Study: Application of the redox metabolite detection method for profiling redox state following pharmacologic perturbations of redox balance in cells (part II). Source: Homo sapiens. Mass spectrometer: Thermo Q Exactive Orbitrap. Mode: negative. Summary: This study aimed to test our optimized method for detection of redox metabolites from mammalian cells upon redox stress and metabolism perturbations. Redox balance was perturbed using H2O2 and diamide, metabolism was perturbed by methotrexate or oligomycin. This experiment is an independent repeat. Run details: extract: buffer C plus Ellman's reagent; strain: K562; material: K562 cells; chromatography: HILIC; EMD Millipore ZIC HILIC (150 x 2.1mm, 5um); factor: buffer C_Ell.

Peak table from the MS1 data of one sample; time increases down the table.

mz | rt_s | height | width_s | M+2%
680.249 | 524 | 3.0e5 | 9 | 34
249.109 | 524 | 1.3e5 | 10 | -
423.143 | 524 | 1.0e5 | 10 | -
112.052 | 525 | 7.0e5 | 6 | -
143.108 | 525 | 6.3e5 | 41 | -
554.213 | 525 | 5.6e5 | 11 | 37
316.117 | 525 | 3.6e5 | 10 | -
194.049 | 525 | 3.1e5 | 11 | -
168.036 | 525 | 2.4e5 | 13 | -
328.079 | 525 | 2.4e5 | 14 | -
78.959 | 525 | 2.1e5 | 11 | -
129.092 | 525 | 2.0e5 | 32 | -
331.556 | 525 | 1.9e5 | 11 | -
152.996 | 525 | 1.9e5 | 13 | -
302.101 | 525 | 1.8e5 | 8 | -
227.202 | 525 | 1.8e5 | 34 | -
816.355 | 525 | 1.5e5 | 9 | -
341.151 | 525 | 1.3e5 | 9 | -
168.082 | 525 | 1.0e5 | 26 | -
375.155 | 525 | 1.0e5 | 9 | -
118.005 | 525 | 1.0e5 | 26 | -
559.249 | 525 | 9.8e4 | 9 | -
319.092 | 525 | 9.4e4 | 11 | -
164.072 | 525 | 9.3e4 | 13 | -
110.025 | 525 | 8.5e4 | 17 | -
220.147 | 525 | 8.2e4 | 6 | -
123.999 | 525 | 7.3e4 | 24 | -
299.106 | 525 | 7.2e4 | 10 | -
186.020 | 525 | 7.1e4 | 9 | -
300.086 | 525 | 6.5e4 | 11 | -
324.058 | 525 | 6.3e4 | 9 | -
376.139 | 525 | 6.1e4 | 9 | -
358.128 | 525 | 6.1e4 | 13 | -
685.285 | 525 | 6.0e4 | 6 | -
664.120 | 527 | 8.8e5 | 15 | -
328.117 | 527 | 8.8e5 | 11 | -
428.110 | 527 | 1.9e5 | 9 | -
371.020 | 527 | 1.1e5 | 19 | -
112.988 | 527 | 7.9e5 | 9 | -
188.021 | 527 | 5.3e5 | 17 | -
436.160 | 527 | 5.0e5 | 11 | -
226.049 | 527 | 4.7e5 | 11 | -
114.056 | 527 | 4.6e5 | 39 | -
211.002 | 527 | 3.7e5 | 13 | -
152.044 | 527 | 3.0e5 | 13 | -
163.074 | 527 | 2.8e5 | 26 | -
288.120 | 527 | 2.8e5 | 10 | -
411.166 | 527 | 2.7e5 | 9 | -
297.109 | 527 | 2.1e5 | 11 | -
261.132 | 527 | 2.0e5 | 9 | -
690.321 | 527 | 1.7e5 | 8 | 21
190.018 | 527 | 1.7e5 | 13 | -
106.996 | 527 | 1.6e5 | 28 | -
254.016 | 527 | 1.4e5 | 25 | -
588.176 | 527 | 1.3e5 | 18 | -
125.001 | 527 | 1.3e5 | 11 | -
644.270 | 527 | 1.3e5 | 6 | -
241.072 | 527 | 1.3e5 | 9 | -
430.113 | 527 | 1.3e5 | 9 | -
649.307 | 527 | 1.1e5 | 9 | -
445.125 | 527 | 1.1e5 | 12 | -
90.045 | 527 | 1.1e5 | 11 | -
74.991 | 527 | 8.2e4 | 19 | -
386.123 | 527 | 7.3e4 | 15 | -
253.217 | 527 | 6.8e4 | 6 | -
245.013 | 527 | 6.7e4 | 15 | -
518.234 | 527 | 6.5e4 | 6 | -
561.246 | 527 | 6.4e4 | 6 | -
304.079 | 529 | 3.1e5 | 12 | -
224.057 | 529 | 2.0e5 | 6 | -
295.885 | 529 | 1.3e5 | 10 | -
297.883 | 529 | 1.2e5 | 10 | -
383.101 | 530 | 7.7e5 | 12 | 1
89.044 | 530 | 6.9e5 | 13 | -
283.114 | 530 | 5.8e5 | 10 | -
382.105 | 530 | 2.2e5 | 13 | -
346.128 | 530 | 1.8e5 | 10 | -
346.090 | 530 | 1.7e5 | 12 | -
177.041 | 530 | 1.6e5 | 19 | -
81.046 | 530 | 1.6e5 | 30 | -
93.035 | 530 | 1.5e5 | 21 | -
230.020 | 530 | 1.4e5 | 10 | -
154.015 | 530 | 1.2e5 | 30 | -
159.066 | 530 | 1.2e5 | 11 | -
369.085 | 530 | 9.7e4 | 11 | -
329.121 | 530 | 9.7e4 | 13 | -
112.040 | 530 | 9.0e4 | 11 | -
135.045 | 530 | 8.3e4 | 9 | -
185.155 | 530 | 7.5e4 | 9 | -
339.057 | 530 | 7.3e4 | 6 | -
387.061 | 530 | 7.2e4 | 6 | -
561.183 | 530 | 7.2e4 | 9 | -
304.069 | 530 | 7.1e4 | 9 | -
345.105 | 530 | 7.1e4 | 11 | -
131.048 | 530 | 6.9e4 | 9 | -
333.019 | 530 | 6.6e4 | 24 | -
162.077 | 530 | 6.2e4 | 9 | -
307.115 | 531 | 2.4e5 | 12 | -
397.089 | 532 | 6.4e5 | 11 | 13
357.068 | 532 | 5.0e5 | 11 | -
115.077 | 532 | 3.2e5 | 36 | -
80.965 | 532 | 2.7e5 | 34 | -
334.126 | 532 | 2.5e5 | 26 | -
114.028 | 532 | 2.4e5 | 13 | -
387.079 | 532 | 2.0e5 | 14 | -
224.065 | 532 | 1.8e5 | 14 | -
212.065 | 532 | 1.7e5 | 15 | -
131.059 | 532 | 1.6e5 | 13 | -
339.075 | 532 | 1.4e5 | 10 | -
102.056 | 532 | 1.0e5 | 15 | -
155.059 | 532 | 9.3e4 | 21 | -
223.029 | 532 | 9.2e4 | 14 | -
291.072 | 532 | 8.9e4 | 24 | -
157.087 | 532 | 7.8e4 | 11 | -
227.993 | 532 | 7.7e4 | 6 | -
405.090 | 532 | 6.6e4 | 6 | -
352.094 | 534 | 6.4e5 | 12 | -
168.013 | 534 | 3.4e5 | 19 | -
365.053 | 534 | 2.6e5 | 18 | -
197.943 | 534 | 1.8e5 | 13 | -
211.083 | 534 | 1.8e5 | 15 | -
115.040 | 534 | 1.6e5 | 32 | -
283.265 | 534 | 1.6e5 | 37 | -
258.062 | 534 | 1.5e5 | 10 | -
247.059 | 534 | 1.5e5 | 10 | -
92.048 | 534 | 1.1e5 | 11 | -
375.079 | 534 | 9.3e4 | 9 | -
329.013 | 534 | 9.0e4 | 10 | -
314.002 | 534 | 8.7e4 | 9 | -
437.163 | 534 | 7.4e4 | 15 | -
99.045 | 534 | 7.4e4 | 19 | -
230.013 | 534 | 7.3e4 | 9 | -
395.100 | 534 | 7.0e4 | 15 | -
239.140 | 534 | 6.2e4 | 6 | -
269.249 | 534 | 6.1e4 | 9 | -
293.036 | 535 | 1.5e5 | 10 | -
95.934 | 536 | 2.3e5 | 17 | -
151.985 | 536 | 1.9e5 | 15 | -
255.992 | 536 | 1.8e5 | 15 | -
332.012 | 536 | 1.6e5 | 7 | -
304.954 | 536 | 1.3e5 | 11 | -
226.985 | 536 | 1.2e5 | 11 | -
393.084 | 536 | 1.1e5 | 14 | -
199.940 | 536 | 1.0e5 | 9 | -
293.052 | 536 | 9.9e4 | 10 | -
181.992 | 536 | 9.5e4 | 15 | -
163.062 | 536 | 9.1e4 | 15 | -
417.188 | 536 | 8.2e4 | 9 | -
154.999 | 536 | 7.6e4 | 15 | -
347.076 | 536 | 7.6e4 | 6 | -
269.088 | 536 | 7.5e4 | 11 | -
278.982 | 536 | 7.3e4 | 13 | -
353.994 | 536 | 6.0e4 | 9 | -
302.959 | 537 | 5.9e5 | 10 | -
425.147 | 537 | 7.9e4 | 10 | -
140.984 | 538 | 6.5e5 | 17 | -
280.977 | 538 | 5.4e5 | 10 | -
394.081 | 538 | 3.7e5 | 28 | -
149.046 | 538 | 3.1e5 | 28 | -
125.025 | 538 | 2.7e5 | 26 | -
270.011 | 538 | 2.6e5 | 12 | -
353.073 | 538 | 2.4e5 | 13 | -
395.969 | 538 | 2.2e5 | 21 | -
383.986 | 538 | 2.0e5 | 10 | -
494.046 | 538 | 1.9e5 | 11 | -
194.046 | 538 | 1.8e5 | 15 | -
396.096 | 538 | 1.7e5 | 31 | -
331.018 | 538 | 1.4e5 | 4 | -
547.169 | 538 | 1.4e5 | 12 | -
185.112 | 538 | 1.2e5 | 26 | -
239.060 | 538 | 1.1e5 | 8 | -
282.973 | 538 | 1.1e5 | 6 | -
146.046 | 538 | 9.1e4 | 9 | -
118.023 | 538 | 8.1e4 | 9 | -
193.036 | 538 | 8.0e4 | 11 | -
321.095 | 538 | 7.4e4 | 6 | -
317.025 | 538 | 7.2e4 | 9 | -
293.011 | 538 | 6.9e4 | 6 | -
233.044 | 538 | 6.3e4 | 9 | -
370.100 | 538 | 6.2e4 | 11 | -
422.004 | 538 | 6.2e4 | 4 | -
325.185 | 539 | 2.5e5 | 13 | -
378.086 | 539 | 1.0e5 | 28 | -
379.070 | 540 | 1.1e6 | 21 | 4
353.054 | 540 | 8.4e5 | 14 | -
359.120 | 540 | 6.5e5 | 11 | 6
95.014 | 540 | 5.3e5 | 21 | -
265.057 | 540 | 4.0e5 | 12 | -
229.977 | 540 | 3.3e5 | 13 | -
90.028 | 540 | 3.1e5 | 34 | -
102.020 | 540 | 2.5e5 | 41 | -
435.079 | 540 | 2.3e5 | 14 | -
335.063 | 540 | 2.2e5 | 12 | -
84.009 | 540 | 2.1e5 | 34 | -
90.971 | 540 | 1.9e5 | 30 | -
275.054 | 540 | 1.6e5 | 11 | -
170.997 | 540 | 1.6e5 | 13 | -
140.982 | 540 | 1.5e5 | 21 | -
311.912 | 540 | 1.5e5 | 6 | -
329.996 | 540 | 1.4e5 | 5 | -
287.010 | 540 | 1.4e5 | 5 | -
277.033 | 540 | 1.4e5 | 11 | -
141.017 | 540 | 1.4e5 | 19 | -
257.982 | 540 | 1.2e5 | 12 | -
162.041 | 540 | 1.0e5 | 11 | -
88.988 | 540 | 1.0e5 | 28 | -
153.017 | 540 | 1.0e5 | 15 | -
331.046 | 540 | 9.3e4 | 15 | -
137.987 | 540 | 9.2e4 | 21 | -
143.976 | 540 | 9.1e4 | 11 | -
559.134 | 540 | 8.8e4 | 9 | -
426.938 | 540 | 6.7e4 | 11 | -
538.084 | 540 | 6.1e4 | 9 | -
309.916 | 542 | 7.6e5 | 10 | -
397.079 | 542 | 4.2e5 | 10 | -
255.233 | 543 | 4.4e5 | 36 | -
401.058 | 543 | 3.3e5 | 15 | -
803.099 | 543 | 3.1e5 | 11 | -
181.029 | 543 | 2.9e5 | 13 | -
793.176 | 543 | 2.9e5 | 13 | -
342.061 | 543 | 2.2e5 | 8 | -
331.091 | 543 | 2.2e5 | 16 | -
245.030 | 543 | 1.8e5 | 10 | -
169.014 | 543 | 1.6e5 | 9 | -
336.095 | 543 | 1.5e5 | 8 | -
396.084 | 543 | 1.2e5 | 13 | -
380.048 | 543 | 1.2e5 | 13 | -
684.088 | 543 | 1.0e5 | 9 | -
357.047 | 543 | 9.9e4 | 20 | -
151.040 | 543 | 9.5e4 | 19 | -
562.037 | 543 | 9.5e4 | 9 | -
685.137 | 543 | 8.8e4 | 12 | -
282.066 | 543 | 7.8e4 | 17 | -
350.023 | 543 | 7.6e4 | 13 | -
407.168 | 543 | 7.6e4 | 10 | -
297.153 | 543 | 7.5e4 | 17 | -
254.078 | 543 | 7.4e4 | 11 | -
142.984 | 543 | 6.6e4 | 13 | -
239.077 | 543 | 6.0e4 | 9 | -
231.099 | 544 | 2.7e5 | 11 | -
313.062 | 544 | 1.5e5 | 10 | -
308.036 | 544 | 9.3e4 | 9 | -
300.120 | 544 | 8.0e4 | 14 | -
678.140 | 544 | 7.8e4 | 11 | -
398.059 | 544 | 6.9e4 | 9 | -
322.114 | 544 | 6.6e4 | 6 | -
288.076 | 545 | 8.1e5 | 5 | -
842.172 | 545 | 5.8e5 | 9 | -
166.054 | 545 | 4.6e5 | 34 | -
227.104 | 545 | 3.8e5 | 11 | -
171.139 | 545 | 2.8e5 | 34 | -
378.073 | 545 | 2.7e5 | 29 | -
241.012 | 545 | 2.7e5 | 6 | -
381.032 | 545 | 2.6e5 | 13 | -
493.125 | 545 | 2.1e5 | 6 | -
287.017 | 545 | 1.7e5 | 6 | -
663.152 | 545 | 1.6e5 | 8 | -
321.047 | 545 | 1.6e5 | 15 | -
282.029 | 545 | 1.6e5 | 6 | -
239.065 | 545 | 1.4e5 | 6 | -
662.606 | 545 | 1.3e5 | 6 | -
297.883 | 545 | 1.3e5 | 10 | -
314.113 | 545 | 1.2e5 | 9 | -
360.071 | 545 | 1.0e5 | 12 | -
241.218 | 545 | 9.8e4 | 17 | -
327.058 | 545 | 9.0e4 | 6 | -
391.033 | 545 | 8.5e4 | 6 | -
523.099 | 545 | 7.9e4 | 10 | -
82.770 | 545 | 7.2e4 | 11 | -
624.728 | 545 | 6.9e4 | 9 | -
277.145 | 545 | 6.4e4 | 6 | -
379.088 | 545 | 6.2e4 | 13 | -
403.094 | 545 | 6.0e4 | 9 | -
316.017 | 546 | 6.9e4 | 9 | -
313.113 | 547 | 7.5e5 | 9 | -
109.041 | 547 | 5.9e5 | 11 | -
363.075 | 547 | 4.6e5 | 6 | -
122.033 | 547 | 4.4e5 | 30 | -
275.089 | 547 | 4.0e5 | 6 | -
316.035 | 547 | 3.6e5 | 6 | -
73.570 | 547 | 3.2e5 | 11 | -
698.083 | 547 | 3.0e5 | 10 | -
87.045 | 547 | 2.4e5 | 32 | -
994.188 | 547 | 2.2e5 | 9 | -
121.041 | 547 | 2.2e5 | 9 | -
257.078 | 547 | 2.1e5 | 4 | -
276.064 | 547 | 2.0e5 | 8 | -
295.886 | 547 | 1.9e5 | 10 | -
304.071 | 547 | 1.9e5 | 5 | -
331.056 | 547 | 1.7e5 | 11 | -
347.026 | 547 | 1.7e5 | 17 | -
402.166 | 547 | 1.6e5 | 6 | -
475.148 | 547 | 1.3e5 | 6 | -
235.171 | 547 | 1.2e5 | 10 | -
305.052 | 547 | 1.2e5 | 9 | -
250.145 | 547 | 1.0e5 | 17 | -
277.057 | 547 | 9.6e4 | 10 | -
223.029 | 547 | 9.1e4 | 13 | -
395.065 | 547 | 8.2e4 | 11 | -
417.045 | 547 | 7.8e4 | 4 | -
381.111 | 547 | 7.5e4 | 13 | -
623.727 | 547 | 7.0e4 | 17 | -
366.068 | 547 | 6.4e4 | 6 | -
365.136 | 547 | 6.2e4 | 11 | -
362.078 | 547 | 6.2e4 | 6 | -
298.024 | 547 | 6.2e4 | 6 | -
286.981 | 547 | 6.0e4 | 6 | -
292.059 | 548 | 3.7e5 | 10 | -
336.105 | 548 | 1.6e5 | 11 | -
167.044 | 549 | 1.1e6 | 11 | -
146.059 | 549 | 1.0e6 | 9 | -
218.067 | 549 | 7.7e5 | 11 | -
808.176 | 549 | 7.0e5 | 9 | -
382.064 | 549 | 4.5e5 | 5 | -
375.038 | 549 | 4.0e5 | 10 | -
339.057 | 549 | 2.3e5 | 9 | -
220.179 | 549 | 2.3e5 | 33 | -
576.031 | 549 | 1.7e5 | 13 | -
264.160 | 549 | 1.6e5 | 10 | -
329.079 | 549 | 1.4e5 | 6 | -
349.042 | 549 | 1.4e5 | 6 | -
478.069 | 549 | 1.4e5 | 11 | -
558.066 | 549 | 1.3e5 | 10 | -
506.097 | 549 | 1.2e5 | 11 | -
408.013 | 549 | 1.0e5 | 9 | -
522.089 | 549 | 7.9e4 | 9 | -
265.000 | 549 | 7.4e4 | 9 | -
254.034 | 549 | 7.1e4 | 9 | -
239.140 | 549 | 6.9e4 | 4 | -
665.072 | 549 | 6.8e4 | 9 | -
334.046 | 549 | 6.7e4 | 6 | -
372.117 | 549 | 6.6e4 | 11 | -
368.056 | 550 | 1.1e6 | 12 | -
341.052 | 550 | 5.9e5 | 8 | -
343.077 | 550 | 3.5e5 | 8 | -
259.057 | 550 | 1.1e5 | 11 | -
233.155 | 551 | 2.5e5 | 14 | -
521.034 | 551 | 2.5e5 | 19 | -
297.047 | 551 | 2.0e5 | 25 | -
395.029 | 551 | 1.7e5 | 6 | -
341.073 | 551 | 1.6e5 | 10 | -
393.049 | 551 | 1.4e5 | 6 | -
314.020 | 551 | 1.3e5 | 6 | -
321.014 | 551 | 1.2e5 | 6 | -
390.049 | 551 | 1.2e5 | 6 | -
335.096 | 551 | 1.1e5 | 6 | -
273.000 | 551 | 9.9e4 | 21 | -
463.002 | 551 | 9.2e4 | 19 | -
281.249 | 553 | 3.6e5 | 35 | -
500.054 | 553 | 2.0e5 | 11 | -
501.047 | 553 | 2.0e5 | 13 | -
235.122 | 553 | 1.8e5 | 11 | -
125.006 | 555 | 6.5e5 | 11 | -
79.957 | 555 | 5.5e5 | 9 | -
471.106 | 557 | 6.0e4 | 15 | -
114.020 | 558 | 6.8e5 | 11 | -
577.234 | 558 | 5.0e5 | 6 | -
351.035 | 558 | 4.4e5 | 15 | -
624.069 | 559 | 6.2e5 | 11 | 15
646.051 | 559 | 8.5e4 | 17 | -
498.041 | 559 | 6.9e4 | 19 | -
117.008 | 560 | 1.1e6 | 11 | -
350.050 | 560 | 7.1e5 | 6 | -
229.977 | 560 | 5.6e5 | 9 | -
514.019 | 561 | 1.2e5 | 19 | -
647.140 | 561 | 1.1e5 | 15 | -
300.026 | 561 | 7.6e4 | 11 | -
231.062 | 562 | 7.5e5 | 9 | -
86.001 | 562 | 7.5e5 | 17 | -
174.708 | 562 | 7.3e5 | 13 | -
251.018 | 562 | 5.4e5 | 14 | -
354.065 | 562 | 4.7e5 | 6 | -
432.673 | 562 | 3.2e5 | 6 | -
351.040 | 563 | 2.3e5 | 17 | -
351.080 | 563 | 2.2e5 | 17 | -
351.087 | 563 | 8.8e4 | 11 | -
73.029 | 564 | 8.7e5 | 21 | -
72.993 | 564 | 5.3e5 | 13 | -
375.016 | 564 | 5.3e5 | 11 | -
88.012 | 564 | 4.5e5 | 9 | -
256.237 | 564 | 3.6e5 | 6 | -
351.028 | 565 | 1.1e5 | 15 | -
261.073 | 566 | 6.8e5 | 6 | -
603.085 | 567 | 1.4e5 | 11 | -
386.114 | 567 | 6.4e4 | 19 | -
315.013 | 568 | 8.5e5 | 7 | -
565.038 | 568 | 6.9e5 | 15 | 2
253.002 | 568 | 6.2e5 | 11 | -
376.005 | 568 | 3.5e5 | 6 | -
234.992 | 568 | 3.3e5 | 6 | -
549.059 | 569 | 4.9e5 | 18 | -
520.036 | 569 | 9.7e4 | 11 | -
698.181 | 569 | 9.1e4 | 9 | -
487.201 | 569 | 8.3e4 | 21 | -
663.154 | 569 | 7.7e4 | 11 | -
229.977 | 570 | 1.1e6 | 9 | -
207.015 | 570 | 6.8e5 | 13 | -
478.069 | 570 | 5.3e5 | 5 | -
333.078 | 570 | 5.0e5 | 5 | -
393.014 | 570 | 4.4e5 | 9 | -
